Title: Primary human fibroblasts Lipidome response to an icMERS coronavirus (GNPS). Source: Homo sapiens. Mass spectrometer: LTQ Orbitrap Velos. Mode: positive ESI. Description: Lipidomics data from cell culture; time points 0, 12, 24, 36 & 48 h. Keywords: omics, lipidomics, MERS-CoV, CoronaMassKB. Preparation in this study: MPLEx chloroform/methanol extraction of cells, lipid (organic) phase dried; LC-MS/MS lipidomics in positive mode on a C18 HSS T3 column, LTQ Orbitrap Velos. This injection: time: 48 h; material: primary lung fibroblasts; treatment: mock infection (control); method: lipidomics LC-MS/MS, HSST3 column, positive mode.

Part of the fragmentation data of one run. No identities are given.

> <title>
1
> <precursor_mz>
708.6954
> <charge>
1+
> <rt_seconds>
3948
m/z	rel_int
184.043	16
409.434	39
411.492	16
581.543	20
603.705	22
621.796	20
632.745	61
634.699	8
645.869	20
650.050	10
650.797	100
651.757	28
652.719	43
663.589	26
673.827	36
689.793	20
690.763	90
691.749	92

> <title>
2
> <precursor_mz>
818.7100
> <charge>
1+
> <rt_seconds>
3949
m/z	rel_int
184.051	100
185.047	21
186.053	5
633.777	6
675.774	2
677.793	13
759.716	2
800.279	4
800.910	27
801.869	2

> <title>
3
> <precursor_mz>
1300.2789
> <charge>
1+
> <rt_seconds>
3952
m/z	rel_int
673.663	31
687.741	26
690.569	40
695.543	27
716.552	26
722.621	39
723.603	27
790.016	25
915.732	26
960.872	26
1012.023	27
1114.369	29
1188.311	29
1255.495	30
1257.049	26
1270.391	26
1282.195	81
1283.234	100

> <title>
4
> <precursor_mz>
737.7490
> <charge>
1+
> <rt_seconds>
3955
m/z	rel_int
184.062	5
453.442	7
625.641	7
650.745	16
661.789	4
674.907	6
677.571	12
678.622	4
679.815	29
681.617	73
691.666	5
701.866	11
702.717	31
703.679	6
705.823	6
709.787	6
719.788	100
720.834	37

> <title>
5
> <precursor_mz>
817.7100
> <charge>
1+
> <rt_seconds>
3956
m/z	rel_int
184.044	100
184.990	17
186.060	5
676.743	19
799.172	3
799.830	26
800.786	2

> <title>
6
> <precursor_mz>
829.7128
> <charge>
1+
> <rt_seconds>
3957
m/z	rel_int
184.051	100
184.870	3
687.845	3
688.735	33
797.970	2
811.009	2
811.876	42

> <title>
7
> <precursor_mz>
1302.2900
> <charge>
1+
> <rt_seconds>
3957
m/z	rel_int
666.518	19
670.744	28
675.500	27
693.776	22
695.752	28
697.983	20
698.638	23
726.828	24
727.631	17
774.133	17
981.060	18
1082.143	17
1094.226	22
1162.092	20
1242.575	20
1270.342	20
1284.298	100
1285.395	45

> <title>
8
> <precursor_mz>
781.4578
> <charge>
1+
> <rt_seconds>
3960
m/z	rel_int
340.012	14
389.429	43
407.429	100
640.667	3
725.690	6
762.846	4
763.971	16
764.590	23

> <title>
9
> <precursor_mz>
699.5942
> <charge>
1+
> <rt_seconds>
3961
m/z	rel_int
269.260	5
357.312	43
375.301	14
385.366	3
429.338	100
447.335	3
681.074	5
681.700	51

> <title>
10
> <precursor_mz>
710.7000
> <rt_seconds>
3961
m/z	rel_int
95.085	5
97.102	2
109.101	4
123.116	3
184.072	3
204.101	4
232.094	4
311.295	3
352.389	2
496.468	3
597.442	3
598.444	15
652.659	25
653.500	10
654.507	100
692.700	5

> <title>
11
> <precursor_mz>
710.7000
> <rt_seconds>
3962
m/z	rel_int
318.247	3
598.601	4
634.780	4
647.685	7
650.887	3
651.778	2
652.758	31
653.624	31
654.644	100
655.657	14
664.801	3
665.715	2
674.809	3
675.807	6
680.912	3
691.829	11
692.807	41
693.751	14

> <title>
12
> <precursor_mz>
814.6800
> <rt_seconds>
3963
m/z	rel_int
183.991	100
184.988	11
629.650	27
673.692	15
754.787	2
755.730	4
756.860	2
796.075	10
796.861	46
797.864	4

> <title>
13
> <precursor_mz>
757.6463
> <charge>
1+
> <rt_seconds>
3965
m/z	rel_int
281.161	6
503.368	6
616.767	8
625.816	5
626.862	6
629.852	5
640.901	11
644.748	8
672.817	5
697.792	7
698.686	5
699.711	51
701.729	6
721.954	11
725.949	5
738.855	15
739.875	100
740.751	6

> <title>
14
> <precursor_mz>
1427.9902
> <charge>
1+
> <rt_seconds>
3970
m/z	rel_int
575.602	31
776.825	44
778.424	23
791.541	21
801.820	22
818.817	27
852.653	45
894.649	22
941.961	21
977.882	30
1046.414	23
1156.490	24
1273.605	26
1343.448	22
1368.445	32
1369.279	21
1410.500	100
1411.388	92

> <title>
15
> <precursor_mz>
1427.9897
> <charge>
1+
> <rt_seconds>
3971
m/z	rel_int
578.466	21
816.791	19
818.530	32
825.665	32
850.604	51
851.708	43
852.721	21
853.865	22
877.696	39
940.207	20
1124.133	18
1314.317	19
1366.402	20
1368.491	39
1395.428	19
1409.404	28
1410.258	100
1410.900	30

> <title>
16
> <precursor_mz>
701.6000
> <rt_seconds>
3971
m/z	rel_int
357.329	30
358.312	38
359.305	35
375.284	12
376.354	14
377.341	12
385.295	3
387.459	2
429.359	46
430.361	93
431.346	87
432.242	3
641.750	3
643.775	4
682.094	8
682.742	56
683.690	100
684.796	3

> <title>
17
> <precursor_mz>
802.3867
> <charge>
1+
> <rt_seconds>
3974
m/z	rel_int
184.018	100
185.057	5
661.740	56
662.407	3
714.820	2
741.910	4
742.882	4
743.906	3
744.938	2
758.638	2
759.646	3
766.629	3
770.924	2
783.840	31
784.900	27
785.742	3

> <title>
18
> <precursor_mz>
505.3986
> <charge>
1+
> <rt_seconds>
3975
m/z	rel_int
151.105	12
165.207	9
179.232	8
193.184	11
236.211	12
250.306	12
267.281	7
309.298	9
323.396	9
337.386	9
351.336	12
403.367	7
407.468	12
435.483	10
473.433	12
486.441	7
487.531	100
488.466	15

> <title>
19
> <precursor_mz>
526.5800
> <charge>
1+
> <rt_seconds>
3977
m/z	rel_int
507.852	100
508.866	5

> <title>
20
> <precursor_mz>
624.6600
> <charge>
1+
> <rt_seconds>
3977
m/z	rel_int
267.306	25
268.316	27
323.390	31
324.405	41
357.346	11
588.787	13
605.863	30
606.799	100
607.629	8

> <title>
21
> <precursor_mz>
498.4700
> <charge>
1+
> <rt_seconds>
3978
m/z	rel_int
240.268	1
241.271	1
268.299	1
269.302	1
297.334	1
479.537	1
498.465	100

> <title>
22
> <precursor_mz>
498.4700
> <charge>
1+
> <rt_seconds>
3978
m/z	rel_int
479.711	100

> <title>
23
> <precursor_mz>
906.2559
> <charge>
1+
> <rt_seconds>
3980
m/z	rel_int
149.044	46
167.055	13
184.073	25
221.083	58
225.042	41
239.094	38
281.050	31
285.009	31
295.102	5
299.061	52
341.017	45
344.975	8
355.069	100
359.027	84
400.983	13
415.035	18
418.994	9
429.087	34

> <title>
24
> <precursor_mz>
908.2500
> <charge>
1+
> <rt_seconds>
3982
m/z	rel_int
149.044	78
167.055	26
221.083	82
225.042	61
239.094	50
281.050	38
285.009	38
299.061	65
300.061	24
341.016	47
343.015	24
355.069	100
356.069	45
357.066	51
359.027	89
360.028	40
361.025	50
429.087	23

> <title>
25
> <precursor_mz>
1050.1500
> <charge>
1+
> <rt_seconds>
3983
m/z	rel_int
268.299	11
269.303	9
296.331	10
297.334	9
298.337	2
506.565	3
507.568	6
508.572	3
524.575	47
525.579	100
526.582	57
527.585	5

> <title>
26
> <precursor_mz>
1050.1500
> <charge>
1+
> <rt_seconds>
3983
m/z	rel_int
524.912	67
525.715	100
526.621	50

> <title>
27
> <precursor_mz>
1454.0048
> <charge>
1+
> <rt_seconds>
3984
m/z	rel_int
577.929	24
818.900	26
829.200	25
850.729	21
851.671	29
852.759	33
854.763	29
865.876	79
877.710	43
879.623	52
880.721	100
904.659	41
1394.321	25
1395.218	48
1404.503	23
1436.860	80
1437.584	92
1438.420	22

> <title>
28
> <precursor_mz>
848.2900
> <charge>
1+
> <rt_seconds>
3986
m/z	rel_int
149.044	45
167.055	14
184.073	100
185.076	10
221.083	71
222.084	16
223.080	15
225.042	56
226.042	15
227.038	10
239.094	43
240.095	9
241.091	9
281.050	17
295.102	17
299.061	26
300.061	12
301.057	13

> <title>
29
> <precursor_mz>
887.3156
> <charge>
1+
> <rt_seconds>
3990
m/z	rel_int
632.854	4
799.904	6
813.002	6
824.099	4
826.909	22
827.871	18
828.888	13
829.953	5
841.115	6
844.960	4
851.028	9
851.967	7
853.055	4
855.047	8
855.998	6
868.982	100
869.981	68
871.024	8

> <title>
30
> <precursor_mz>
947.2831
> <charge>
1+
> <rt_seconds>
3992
m/z	rel_int
715.619	7
755.708	8
865.968	7
870.844	9
872.836	9
883.968	8
886.952	15
887.914	13
888.943	31
889.999	11
898.042	7
911.276	13
912.087	19
913.094	7
914.760	14
928.970	100
930.008	74
931.160	7

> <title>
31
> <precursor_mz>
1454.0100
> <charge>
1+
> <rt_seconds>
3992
m/z	rel_int
575.732	32
576.652	35
601.714	15
602.679	21
603.756	37
604.538	30
605.576	22
849.691	72
850.718	60
851.553	86
852.636	28
865.691	70
875.910	24
877.689	94
878.686	100
879.638	79
893.721	23
1436.302	59

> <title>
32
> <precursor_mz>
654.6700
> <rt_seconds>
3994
m/z	rel_int
95.086	4
109.102	2
266.284	5
267.286	5
284.293	11
285.297	17
286.300	6
302.305	5
303.308	8
304.311	4
369.389	5
370.393	3
597.444	3
598.444	21
608.668	3
618.645	8
635.680	2
636.654	100

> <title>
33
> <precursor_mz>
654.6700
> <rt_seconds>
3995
m/z	rel_int
523.674	2
596.713	2
597.599	7
598.577	14
607.764	3
617.842	2
618.783	2
634.854	2
635.854	67
636.786	100
637.727	4

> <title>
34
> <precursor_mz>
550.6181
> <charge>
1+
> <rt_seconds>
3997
m/z	rel_int
284.346	22
296.354	15
531.668	15
532.721	100
533.605	16

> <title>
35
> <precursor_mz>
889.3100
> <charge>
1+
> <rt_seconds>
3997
m/z	rel_int
93.057	5
130.084	6
184.072	100
204.197	7
225.985	6
251.228	7
398.152	6
463.303	7
490.089	6
497.350	6
578.827	8
667.828	6
811.184	8

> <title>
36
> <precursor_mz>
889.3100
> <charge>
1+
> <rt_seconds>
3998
m/z	rel_int
531.647	6
575.572	6
618.709	5
689.761	7
704.829	7
828.093	6
828.928	21
829.936	24
830.934	24
831.909	22
846.929	7
853.155	6
853.983	15
855.839	6
858.018	9
870.907	61
871.947	100
872.941	10

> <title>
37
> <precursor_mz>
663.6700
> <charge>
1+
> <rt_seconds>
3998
m/z	rel_int
95.085	2
439.202	13
495.264	100
551.327	84
607.389	27

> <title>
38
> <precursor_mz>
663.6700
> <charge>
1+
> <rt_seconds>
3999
m/z	rel_int
551.393	14
607.462	100
608.437	3
645.721	10
646.742	3

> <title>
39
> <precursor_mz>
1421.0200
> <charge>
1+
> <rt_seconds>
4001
m/z	rel_int
784.391	18
794.782	27
795.818	17
810.746	29
820.731	20
821.774	16
838.961	16
846.871	24
847.711	20
1139.100	19
1234.460	21
1301.157	16
1305.317	16
1360.859	27
1375.582	18
1377.324	18
1388.660	19
1403.267	100

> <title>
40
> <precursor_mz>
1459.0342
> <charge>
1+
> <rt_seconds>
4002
m/z	rel_int
848.916	34
850.201	28
852.741	24
853.852	20
858.583	27
876.769	24
880.888	35
882.303	21
885.565	40
1122.015	16
1260.814	23
1271.145	18
1315.184	19
1364.680	18
1398.358	23
1423.323	22
1440.467	72
1441.257	100

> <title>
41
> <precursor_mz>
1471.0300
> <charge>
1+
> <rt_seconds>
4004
m/z	rel_int
512.510	23
601.662	22
844.646	31
850.603	27
853.675	50
867.731	42
869.634	29
871.591	100
877.687	43
878.484	27
897.826	41
947.874	24
1103.290	26
1120.353	27
1181.351	23
1408.613	23
1435.421	29
1453.141	77

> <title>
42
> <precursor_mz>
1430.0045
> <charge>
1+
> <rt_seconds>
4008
m/z	rel_int
728.469	15
804.422	38
806.973	23
821.043	25
821.880	20
822.725	28
825.860	17
826.975	25
840.833	34
852.648	17
855.622	19
880.718	18
906.672	17
1083.217	20
1371.235	32
1373.333	26
1412.639	63
1413.471	100

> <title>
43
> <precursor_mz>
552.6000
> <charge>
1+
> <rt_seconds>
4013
m/z	rel_int
268.300	1
272.294	3
282.315	1
294.315	2
295.318	3
296.331	11
297.334	3
300.325	7
314.305	1
533.584	4
534.596	3
552.603	100

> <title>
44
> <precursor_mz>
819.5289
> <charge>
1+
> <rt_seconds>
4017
m/z	rel_int
184.051	30
185.129	7
186.165	3
322.084	13
445.536	54
463.529	100
535.652	2
633.085	3
633.886	4
634.796	7
745.731	2
758.964	2
759.888	4
761.824	2
763.862	2
800.924	21
801.995	31
802.672	15

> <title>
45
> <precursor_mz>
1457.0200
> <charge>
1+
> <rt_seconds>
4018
m/z	rel_int
822.686	25
851.679	41
852.739	40
853.791	22
874.767	20
880.772	46
882.647	53
1073.118	18
1172.854	18
1223.510	19
1397.424	45
1398.409	19
1414.419	17
1421.443	47
1425.496	18
1438.498	20
1439.340	100
1440.205	22

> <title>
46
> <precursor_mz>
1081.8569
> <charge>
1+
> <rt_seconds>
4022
m/z	rel_int
107.085	7
109.100	10
184.073	38
297.023	8
302.045	8
332.328	8
363.130	7
412.107	6
445.317	30
462.247	6
473.349	100
474.352	9
487.362	6
501.378	14
588.669	8
606.542	8
1062.225	7
1064.040	9

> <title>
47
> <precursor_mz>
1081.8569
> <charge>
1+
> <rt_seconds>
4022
m/z	rel_int
445.441	16
473.548	75
474.562	14
476.685	13
557.163	18
604.648	15
605.742	13
606.747	19
721.757	15
781.740	36
994.293	16
1022.196	28
1046.161	12
1049.386	22
1050.218	20
1063.268	77
1064.152	100
1065.245	17

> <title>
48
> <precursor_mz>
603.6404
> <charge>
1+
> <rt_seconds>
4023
m/z	rel_int
151.066	6
165.104	5
247.223	9
265.246	42
321.370	13
351.335	5
393.478	7
435.489	6
519.698	9
529.608	13
543.739	5
545.681	9
547.667	6
561.753	8
567.724	8
584.897	13
585.701	100
586.703	10

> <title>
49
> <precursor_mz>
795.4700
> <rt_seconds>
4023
m/z	rel_int
184.073	100
185.077	11
252.268	2
264.268	21
265.271	14
739.598	7
777.711	3

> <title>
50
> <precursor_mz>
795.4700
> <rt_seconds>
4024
m/z	rel_int
184.007	21
264.303	29
265.297	9
340.128	11
403.465	38
421.423	93
614.739	29
615.745	34
632.717	12
633.850	11
654.694	44
736.798	16
737.781	11
738.837	18
739.716	85
776.863	33
777.824	100
778.679	27

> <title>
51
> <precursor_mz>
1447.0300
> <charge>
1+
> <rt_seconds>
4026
m/z	rel_int
577.626	42
838.951	57
839.926	38
842.692	68
845.558	49
847.655	73
848.716	77
871.710	93
872.697	73
874.615	100
882.246	64
1125.528	47
1181.070	41
1333.325	46
1403.340	55
1411.373	39
1415.348	62
1428.874	82

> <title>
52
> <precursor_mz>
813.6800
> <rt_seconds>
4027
m/z	rel_int
184.089	100
208.011	4
606.692	3
628.691	9
715.780	2
726.678	4
753.910	3
754.831	4
755.967	3
778.000	3
795.228	11
795.924	55
796.932	6

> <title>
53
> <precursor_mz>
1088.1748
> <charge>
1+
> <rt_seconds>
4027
m/z	rel_int
95.085	9
154.027	5
260.282	6
294.314	8
296.328	20
366.367	6
427.352	5
459.323	7
487.366	10
492.401	5
524.573	24
527.394	36
538.589	89
538.796	6
550.590	100
564.607	43
885.208	6
1017.666	6

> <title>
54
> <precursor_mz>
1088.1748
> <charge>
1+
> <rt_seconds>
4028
m/z	rel_int
459.458	7
464.455	14
465.483	13
485.455	8
524.643	89
527.567	21
538.702	100
550.697	81
564.701	46
623.576	19
624.627	21
652.661	12
1014.010	7
1028.101	13
1030.053	10
1056.051	22
1070.144	44
1071.069	18

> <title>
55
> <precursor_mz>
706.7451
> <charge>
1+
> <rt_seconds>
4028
m/z	rel_int
184.091	50
565.755	5
579.610	3
580.495	12
632.767	3
643.832	3
646.856	7
647.766	3
648.820	23
650.771	4
660.947	5
670.752	8
671.827	5
672.829	4
674.833	8
687.920	22
688.856	100
689.811	46

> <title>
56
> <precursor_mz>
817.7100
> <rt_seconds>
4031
m/z	rel_int
184.029	100
184.982	19
186.000	6
676.782	5
729.842	2
757.918	4
759.985	3
761.558	6
781.718	3
785.909	2
799.188	9
799.900	41
800.858	4

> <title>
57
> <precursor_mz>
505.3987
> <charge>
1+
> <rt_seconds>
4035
m/z	rel_int
151.100	5
165.132	7
193.139	7
221.223	5
227.254	5
237.226	5
266.317	7
281.209	8
295.233	7
393.418	5
407.494	6
417.290	5
445.384	7
449.543	6
474.687	5
486.879	15
487.537	100
488.477	10

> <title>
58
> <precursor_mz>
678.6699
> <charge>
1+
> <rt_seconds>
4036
m/z	rel_int
323.305	4
352.433	6
368.455	5
548.697	15
619.744	4
621.708	4
623.517	5
643.846	3
644.831	9
660.902	12
661.786	49
662.819	100
663.443	2

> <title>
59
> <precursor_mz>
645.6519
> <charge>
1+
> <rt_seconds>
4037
m/z	rel_int
379.419	7
393.444	8
407.448	8
421.438	10
435.488	8
449.463	9
463.475	11
477.551	10
491.538	10
505.597	10
519.561	11
533.553	9
547.645	9
561.692	11
587.677	7
589.683	8
609.774	11
627.759	100

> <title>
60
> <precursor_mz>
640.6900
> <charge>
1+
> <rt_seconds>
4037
m/z	rel_int
173.157	2
201.098	6
202.221	4
568.789	4
580.764	2
582.588	4
585.528	4
594.830	3
596.713	3
604.888	11
605.838	20
621.736	5
622.776	100
623.691	11

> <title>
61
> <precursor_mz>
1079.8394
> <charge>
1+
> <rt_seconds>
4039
m/z	rel_int
473.503	60
474.529	33
505.548	25
524.794	19
525.828	41
526.772	41
527.813	20
553.817	51
554.770	52
555.640	28
667.490	21
779.697	41
1008.130	18
1020.435	20
1022.075	36
1048.135	93
1061.241	43
1062.218	100

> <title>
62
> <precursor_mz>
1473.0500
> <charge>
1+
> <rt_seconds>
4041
m/z	rel_int
712.365	28
837.788	31
845.747	28
851.799	50
853.687	48
869.045	30
870.857	51
871.708	39
872.765	27
876.815	38
877.799	29
879.651	47
897.647	62
898.675	94
899.642	53
906.833	28
1428.709	29
1455.366	100

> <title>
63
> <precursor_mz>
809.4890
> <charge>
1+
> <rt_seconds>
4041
m/z	rel_int
95.085	4
97.101	4
109.101	5
111.117	3
123.117	4
137.131	2
146.981	11
184.073	100
185.076	11
340.003	7
526.852	2
604.545	3
626.585	13
750.581	6
753.603	3
791.761	3

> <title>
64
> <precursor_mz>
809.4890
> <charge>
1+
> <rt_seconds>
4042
m/z	rel_int
184.035	2
340.022	15
417.470	50
435.481	100
749.642	3
750.695	8
753.800	4
791.265	6
792.371	29

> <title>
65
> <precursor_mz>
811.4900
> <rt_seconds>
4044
m/z	rel_int
95.085	4
97.101	4
109.101	3
111.116	3
123.116	3
146.981	4
184.073	100
185.076	8
340.003	4
628.536	4
752.516	2

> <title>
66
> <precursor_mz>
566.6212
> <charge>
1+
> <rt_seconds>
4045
m/z	rel_int
153.106	3
267.299	6
281.334	5
282.325	9
300.364	25
310.342	3
547.800	4
548.813	15
549.680	100

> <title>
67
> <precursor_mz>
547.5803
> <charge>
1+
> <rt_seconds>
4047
m/z	rel_int
123.056	7
151.092	11
193.188	9
295.329	8
306.368	12
309.353	8
323.394	5
337.350	7
351.385	8
379.401	11
421.488	10
435.526	11
463.542	10
477.580	9
491.560	7
528.716	6
529.667	100
530.633	33

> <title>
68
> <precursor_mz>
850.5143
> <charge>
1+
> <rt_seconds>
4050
m/z	rel_int
183.999	81
526.413	10
576.546	12
577.537	11
665.843	8
709.602	26
752.846	8
763.766	14
790.873	29
791.755	73
792.795	16
793.860	16
794.779	23
807.780	14
818.937	8
831.970	47
832.875	100
833.806	24

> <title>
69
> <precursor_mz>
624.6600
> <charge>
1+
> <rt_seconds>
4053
m/z	rel_int
267.299	28
268.319	33
269.286	11
323.398	27
324.401	46
325.391	24
357.442	11
568.731	7
588.819	9
605.825	14
606.798	100

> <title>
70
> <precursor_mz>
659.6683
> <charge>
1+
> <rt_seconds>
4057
m/z	rel_int
309.290	6
351.399	7
365.401	7
393.429	7
407.438	8
421.469	6
435.525	6
449.517	6
463.538	7
477.557	6
491.663	6
601.620	12
603.739	7
613.856	6
623.802	11
640.845	9
641.773	100
642.720	6

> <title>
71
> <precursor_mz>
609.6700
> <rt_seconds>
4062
m/z	rel_int
221.113	3
281.183	5
355.152	100
371.182	7
553.488	4
563.726	8
577.303	8
590.782	26
591.768	37
592.816	15

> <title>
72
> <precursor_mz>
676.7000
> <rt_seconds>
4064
m/z	rel_int
354.406	3
408.501	3
410.481	3
603.852	4
616.801	4
618.826	10
620.708	6
623.692	4
630.639	6
634.852	3
640.760	9
641.714	13
644.838	8
648.791	6
657.809	9
658.804	100
659.755	87
660.655	3

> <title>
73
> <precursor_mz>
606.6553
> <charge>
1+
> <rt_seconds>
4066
m/z	rel_int
265.287	11
548.713	36
556.732	18
564.760	8
574.852	12
578.796	31
587.767	15
588.779	100
589.739	16

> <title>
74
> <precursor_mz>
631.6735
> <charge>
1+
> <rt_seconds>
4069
m/z	rel_int
151.178	4
193.191	3
264.314	3
379.377	5
463.542	4
505.690	4
518.676	3
519.651	4
547.716	4
573.696	7
575.772	5
585.815	4
589.765	3
595.806	5
599.764	21
601.730	3
613.709	100
614.679	8
